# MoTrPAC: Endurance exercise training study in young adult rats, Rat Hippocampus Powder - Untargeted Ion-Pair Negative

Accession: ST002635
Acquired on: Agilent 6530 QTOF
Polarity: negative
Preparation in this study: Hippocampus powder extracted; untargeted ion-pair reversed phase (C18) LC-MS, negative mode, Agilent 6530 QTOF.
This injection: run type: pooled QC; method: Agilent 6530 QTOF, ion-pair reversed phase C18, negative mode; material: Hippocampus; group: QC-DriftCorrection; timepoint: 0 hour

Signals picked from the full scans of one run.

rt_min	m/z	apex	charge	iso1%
16.78	879.516	1.5e3	-	-
16.78	458.332	1.4e3	-	-
16.78	636.336	1.1e3	-	-
16.80	889.561	1.3e3	-	-
16.80	835.522	1.1e3	-	-
16.82	886.580	1.7e3	-	-
16.82	888.570	1.6e3	-	-
16.82	963.493	1.3e3	1	50
16.82	903.565	1.1e3	-	-
16.83	845.568	1.4e3	-	-
16.83	991.522	1.2e3	-	-
16.83	874.583	1.2e3	-	-
16.83	835.535	1.0e3	-	-
16.85	933.542	1.5e3	-	-
16.85	1094.517	1.3e3	-	-
16.87	857.530	1.0e3	-	-
16.88	706.552	1.3e3	-	-
16.88	763.576	1.2e3	-	-
16.88	748.472	9.6e2	-	-
16.90	794.544	4.0e3	-	-
16.90	1083.024	2.0e3	2	96
16.90	802.610	1.2e3	-	-
16.90	1060.999	1.0e3	2	96
16.90	749.549	1.0e3	-	-
16.92	903.462	2.0e3	2	93
16.92	846.553	1.9e3	-	-
16.92	768.525	1.5e3	-	-
16.92	830.521	1.4e3	1	68
16.92	762.533	1.4e3	-	-
16.92	610.409	1.3e3	-	-
16.92	775.588	1.1e3	-	-
16.92	923.863	1.0e3	-	-
16.92	833.494	1.0e3	1	60
16.93	613.383	2.2e3	1	40
16.93	547.396	2.0e3	-	-
16.93	1054.230	2.0e3	1	40
16.93	1076.501	1.3e3	-	-
16.93	929.536	1.1e3	-	-
16.93	705.586	1.0e3	-	-
16.95	1018.013	2.9e3	2	132
16.95	494.331	1.9e3	-	-
16.95	879.515	1.5e3	-	-
16.95	847.568	1.4e3	-	-
16.95	463.290	1.4e3	-	-
16.95	851.540	1.3e3	-	-
16.95	810.494	1.2e3	-	-
16.95	859.521	1.1e3	-	-
16.95	1131.485	1.1e3	-	-
16.95	940.598	1.0e3	-	-
16.95	1133.445	9.7e2	-	-
16.97	1019.496	2.1e3	-	-
16.97	935.561	1.3e3	-	-
16.97	842.580	1.2e3	-	-
16.97	484.277	1.2e3	-	-
16.97	916.530	1.2e3	-	-
16.98	774.588	1.8e3	-	-
16.98	878.658	1.1e3	1	78
16.98	1060.500	1.0e3	-	-
16.98	957.555	9.5e2	-	-
16.98	832.663	9.4e2	-	-
17.00	359.296	1.9e3	-	-
17.00	538.198	1.3e3	-	-
17.00	736.518	1.1e3	-	-
17.00	834.661	1.0e3	-	-
17.00	568.319	1.0e3	-	-
17.00	665.550	1.0e3	-	-
17.00	858.539	9.4e2	-	-
17.01	613.561	3.5e3	1	54
17.01	756.500	3.0e3	1	51
17.01	614.253	2.1e3	1	44
17.01	753.526	2.1e3	1	58
17.01	431.227	2.0e3	-	-
17.01	653.505	1.6e3	1	44
17.01	639.401	1.4e3	-	-
17.01	1042.846	1.3e3	-	-
17.01	744.608	9.5e2	-	-
17.03	535.224	3.5e3	1	37
17.03	611.279	2.1e3	-	-
17.03	617.227	2.1e3	-	-
17.03	620.202	2.0e3	-	-
17.03	977.777	1.6e3	-	-
17.03	636.424	1.3e3	-	-
17.03	732.535	1.2e3	1	48
17.03	635.412	1.2e3	-	-
17.03	702.205	1.1e3	-	-
17.03	511.256	1.1e3	-	-
17.03	467.172	1.0e3	-	-
17.03	561.484	9.9e2	-	-
17.03	1025.915	9.9e2	-	-
17.03	841.478	9.6e2	-	-
17.05	649.527	4.4e3	1	67
17.05	1029.876	4.0e3	1	80
17.05	873.777	2.0e3	1	66
17.05	507.280	2.0e3	-	-
17.05	734.510	1.9e3	-	-
17.05	510.255	1.9e3	-	-
17.05	886.575	1.8e3	-	-
17.05	759.475	1.8e3	1	42
17.05	1090.842	1.1e3	-	-
17.05	696.254	1.1e3	-	-
17.06	425.277	3.3e3	-	-
17.06	428.253	2.8e3	1	33
17.06	465.177	2.4e3	-	-
17.06	985.834	1.9e3	1	67
17.06	734.622	1.6e3	-	-
17.06	426.279	1.6e3	-	-
17.06	1069.597	1.5e3	2	99
17.06	1015.823	1.4e3	1	85
17.06	513.230	1.4e3	-	-
17.06	699.229	1.2e3	-	-
17.08	947.969	2.3e3	2	89
17.08	835.519	1.4e3	-	-
17.08	778.585	1.0e3	-	-
17.08	935.536	1.0e3	-	-
17.10	957.473	2.0e3	-	-
17.10	889.522	1.3e3	1	75
17.11	593.551	2.4e3	1	48
17.11	937.477	2.2e3	2	79
17.11	958.965	2.0e3	2	113
17.11	834.586	9.9e2	-	-
17.13	615.534	4.0e3	1	30
17.13	977.911	3.5e3	1	77
17.13	394.258	3.1e3	-	-
17.13	817.575	1.7e3	-	-
17.13	959.968	1.2e3	-	-
17.13	882.518	1.1e3	-	-
17.15	957.974	1.9e3	-	-
17.15	916.591	1.8e3	-	-
17.15	887.575	1.7e3	-	-
17.15	473.286	1.4e3	-	-
17.15	743.648	1.3e3	-	-
17.15	494.330	1.2e3	-	-
17.15	938.484	1.0e3	-	-
17.15	1055.893	1.0e3	-	-
17.16	391.284	3.3e3	1	32
17.16	564.345	2.4e3	1	44
17.16	572.314	1.3e3	-	-
17.16	545.283	1.3e3	-	-
17.16	832.547	1.3e3	-	-
17.16	874.575	1.1e3	-	-
17.16	1158.515	1.0e3	-	-
17.16	851.538	9.5e2	-	-
17.18	1105.038	3.5e3	2	112
17.18	1137.513	3.5e3	2	100
17.18	1180.001	1.5e3	2	111
17.18	1115.020	1.2e3	2	194
17.20	857.529	1.4e3	-	-
17.20	926.558	1.0e3	-	-
17.20	915.578	9.8e2	-	-
17.20	410.162	9.6e2	-	-
17.20	814.540	9.5e2	-	-
17.21	446.332	3.9e3	1	39
17.21	917.546	2.1e3	-	-
17.21	850.547	1.9e3	-	-
17.21	954.652	1.9e3	-	-
17.21	414.330	1.6e3	-	-
17.21	931.533	1.2e3	-	-
17.21	932.580	1.0e3	-	-
17.23	1158.998	4.5e3	2	104
17.23	409.312	3.2e3	-	-
17.23	486.877	2.2e3	-	-
17.23	862.627	1.7e3	-	-
17.23	941.606	1.4e3	-	-
17.25	819.594	3.3e3	-	-
17.25	898.622	1.5e3	-	-
17.25	725.628	1.3e3	-	-
17.25	606.379	9.7e2	-	-
17.26	762.526	1.8e3	-	-
17.26	880.522	1.4e3	-	-
17.26	857.552	1.3e3	-	-
17.26	991.531	1.0e3	-	-
17.26	912.566	9.9e2	-	-
17.28	472.346	3.6e3	1	39
17.28	960.595	1.4e3	-	-
17.28	557.323	1.3e3	-	-
17.28	410.314	1.3e3	-	-
17.28	832.660	9.5e2	-	-
17.30	794.581	3.4e3	-	-
17.30	783.558	1.4e3	-	-
17.30	847.568	1.3e3	-	-
17.30	879.545	1.1e3	-	-
17.31	1076.528	3.0e3	1	38
17.31	746.513	1.1e3	-	-
17.31	817.506	1.1e3	-	-
17.33	940.608	1.7e3	-	-
17.33	763.584	1.4e3	-	-
17.33	551.032	1.2e3	-	-
17.35	413.328	3.8e3	-	-
17.35	844.558	3.5e3	-	-
17.36	859.550	2.1e3	-	-
17.36	734.607	1.4e3	-	-
17.36	1087.025	1.2e3	-	-
17.36	854.579	1.2e3	-	-
17.38	835.542	1.7e3	-	-
17.38	901.589	1.5e3	-	-
17.38	428.325	1.1e3	-	-
17.38	677.998	1.0e3	-	-
17.38	1018.595	9.9e2	-	-
17.40	839.490	3.4e3	-	-
17.40	1130.485	1.7e3	-	-
17.40	940.600	1.5e3	-	-
17.40	860.596	1.1e3	-	-
17.40	489.024	1.1e3	-	-
17.40	733.546	1.0e3	-	-
17.41	878.560	2.0e3	1	59
17.41	1019.491	1.4e3	-	-
17.43	900.592	2.2e3	-	-
17.43	231.944	1.9e3	-	-
17.43	763.570	1.6e3	-	-
17.43	881.528	1.5e3	-	-
17.43	748.609	1.3e3	-	-
17.43	1189.443	9.6e2	-	-
17.45	887.582	2.1e3	1	73
17.45	775.591	1.4e3	-	-
17.45	838.612	1.2e3	-	-
17.46	652.597	3.7e3	-	-
17.46	961.533	1.7e3	-	-
17.46	984.996	1.2e3	-	-
